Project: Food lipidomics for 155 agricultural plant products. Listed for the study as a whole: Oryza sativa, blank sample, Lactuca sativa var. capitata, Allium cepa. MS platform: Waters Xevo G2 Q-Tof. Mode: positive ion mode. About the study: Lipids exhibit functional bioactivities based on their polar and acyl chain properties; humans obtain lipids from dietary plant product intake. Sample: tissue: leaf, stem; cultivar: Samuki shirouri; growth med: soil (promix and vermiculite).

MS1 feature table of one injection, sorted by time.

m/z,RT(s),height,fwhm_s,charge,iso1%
1202.324,507,1.1e3,4,-,-
1036.848,507,1.0e3,4,-,-
1035.885,507,1.0e3,2,-,-
392.282,507,5.4e2,1,-,-
1207.340,507,4.6e2,3,-,-
675.695,507,4.1e2,3,-,-
690.627,507,3.9e2,7,-,-
836.763,507,3.9e2,3,-,-
936.761,507,3.8e2,4,-,-
1022.879,507,3.4e2,3,-,-
996.869,508,1.6e3,5,-,-
763.714,508,1.4e3,4,-,-
149.932,508,1.1e3,31,-,-
863.778,508,1.0e3,10,1,61
887.786,508,6.1e2,5,1,64
834.769,508,4.0e2,6,-,-
894.553,508,7.0e2,3,1,77
1036.904,508,6.2e2,9,-,-
129.104,508,5.6e2,7,-,-
966.860,508,4.4e2,2,-,-
688.607,508,4.1e2,3,-,-
999.849,508,3.5e2,4,-,-
188.959,509,7.9e2,19,-,-
279.156,509,4.9e2,4,-,-
977.831,509,3.5e2,5,-,-
872.580,509,1.0e3,20,-,-
111.091,509,7.5e2,4,-,-
712.506,509,4.7e2,5,1,58
838.784,509,4.4e2,8,-,-
870.677,509,4.2e2,4,-,-
690.486,509,3.5e2,4,-,-
301.215,509,3.4e2,10,-,-
918.798,510,1.1e3,4,-,-
862.774,510,9.6e2,6,-,-
190.959,510,9.6e2,16,-,-
965.856,510,8.1e2,3,-,-
936.811,510,5.8e2,5,-,-
863.808,510,4.6e2,3,-,-
835.753,510,4.6e2,3,-,-
767.658,510,4.0e2,2,-,-
862.787,510,1.1e3,5,-,-
689.495,510,9.2e2,5,-,-
710.488,510,6.0e2,9,-,-
979.855,510,5.8e2,4,-,-
427.376,510,4.7e2,5,-,-
706.634,510,4.4e2,7,-,-
823.731,510,4.0e2,3,-,-
688.483,511,1.1e3,6,-,-
978.867,511,7.2e2,5,-,-
869.697,511,6.4e2,5,-,-
965.803,511,4.2e2,2,-,-
905.791,511,3.8e2,5,-,-
156.137,511,3.3e2,7,-,-
1143.363,511,5.8e2,3,1,91
1142.362,511,4.8e2,4,-,-
199.171,511,3.7e2,6,-,-
982.883,511,3.4e2,4,-,-
758.576,512,4.8e2,9,-,-
967.875,512,4.7e2,4,-,-
938.817,512,3.5e2,5,-,-
918.830,512,1.0e3,9,-,-
966.827,512,8.5e2,8,1,84
128.108,512,7.7e2,25,-,-
904.824,512,7.6e2,5,-,-
111.095,512,7.0e2,6,-,-
783.772,512,6.8e2,7,-,-
712.485,512,6.0e2,9,-,-
922.817,512,4.2e2,4,-,-
906.811,512,3.5e2,6,-,-
545.503,513,1.2e3,6,-,-
125.106,513,6.3e2,13,-,-
545.509,514,1.6e3,6,1,37
170.130,514,1.2e3,16,-,-
836.749,514,9.4e2,7,-,-
927.779,514,6.3e2,6,-,-
990.887,514,5.0e2,3,1,76
757.560,514,3.3e2,7,-,-
892.821,515,7.1e2,3,-,-
149.929,515,6.7e2,5,-,-
705.642,515,5.7e2,5,-,-
980.846,515,3.8e2,6,-,-
728.677,515,9.5e2,6,-,-
852.805,515,8.4e2,6,-,-
763.712,515,6.8e2,4,-,-
952.850,515,5.5e2,2,-,-
714.488,515,4.1e2,7,-,-
207.162,515,3.9e2,6,-,-
803.740,515,3.6e2,3,-,-
990.835,515,3.3e2,6,-,-
727.667,516,1.1e3,3,-,-
155.118,516,6.7e2,16,-,-
878.815,516,6.4e2,14,-,-
834.716,517,1.6e3,3,1,63
830.708,517,8.5e2,6,-,-
732.668,517,8.3e2,5,-,-
669.607,517,6.7e2,5,-,-
758.559,517,5.9e2,7,-,-
695.578,517,4.0e2,3,-,-
731.645,517,3.4e2,5,-,-
718.636,517,7.8e2,3,-,-
